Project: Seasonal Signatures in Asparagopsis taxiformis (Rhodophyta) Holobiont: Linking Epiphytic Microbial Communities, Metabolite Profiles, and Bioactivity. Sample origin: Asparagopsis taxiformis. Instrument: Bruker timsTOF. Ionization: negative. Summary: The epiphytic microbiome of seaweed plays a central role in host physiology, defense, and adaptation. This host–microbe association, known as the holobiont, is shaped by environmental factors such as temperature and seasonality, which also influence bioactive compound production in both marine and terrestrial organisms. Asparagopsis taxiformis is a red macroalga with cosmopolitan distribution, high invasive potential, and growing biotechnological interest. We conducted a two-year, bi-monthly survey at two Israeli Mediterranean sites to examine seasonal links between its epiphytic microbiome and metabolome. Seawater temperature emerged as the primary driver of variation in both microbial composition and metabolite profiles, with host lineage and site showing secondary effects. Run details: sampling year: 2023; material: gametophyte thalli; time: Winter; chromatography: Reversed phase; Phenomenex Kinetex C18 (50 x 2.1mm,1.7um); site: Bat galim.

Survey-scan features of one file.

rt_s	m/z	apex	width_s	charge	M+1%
12	264.9089	1.5e3	6	-	-
19	116.9507	1.3e3	16	-	-
20	270.9427	1.4e3	5	-	-
29	118.9989	5.4e3	9	-	-
29	240.9011	3.7e3	9	-	-
30	224.8787	5.2e3	7	-	-
30	138.9225	5.1e3	9	-	-
30	382.7603	5.0e3	7	-	-
30	256.8268	4.6e3	9	-	-
30	302.8514	4.6e3	9	-	-
30	338.8549	4.5e3	7	-	-
30	176.9194	3.3e3	7	-	-
32	406.7824	4.8e3	7	-	-
32	394.7269	4.3e3	7	-	-
32	298.8388	4.0e3	7	-	-
32	124.9884	2.8e3	9	-	-
34	265.8228	3.8e3	10	-	-
34	288.7383	2.9e3	15	-	-
36	224.8954	4.6e3	21	-	-
36	152.8872	4.0e3	7	-	-
36	154.8851	3.9e3	6	-	-
36	269.8188	3.5e3	10	-	-
36	292.6919	3.5e3	8	-	-
36	131.0028	3.0e3	8	-	-
36	274.8392	2.8e3	10	-	-
36	316.9510	2.7e3	8	-	-
36	300.6844	2.3e3	7	-	-
36	359.0155	2.1e3	8	-	-
36	228.8910	1.5e3	10	-	-
37	226.8944	5.0e3	24	-	-
37	360.9775	4.6e3	11	-	-
37	290.9719	4.1e3	10	-	-
37	318.9669	4.0e3	10	-	-
37	158.9979	3.8e3	11	-	-
37	188.9722	2.1e3	8	-	-
37	490.9719	2.0e3	8	-	-
37	228.8523	1.8e3	18	-	-
37	312.8217	1.7e3	17	-	-
39	442.6779	3.4e3	15	-	-
41	530.5965	3.1e3	19	-	-
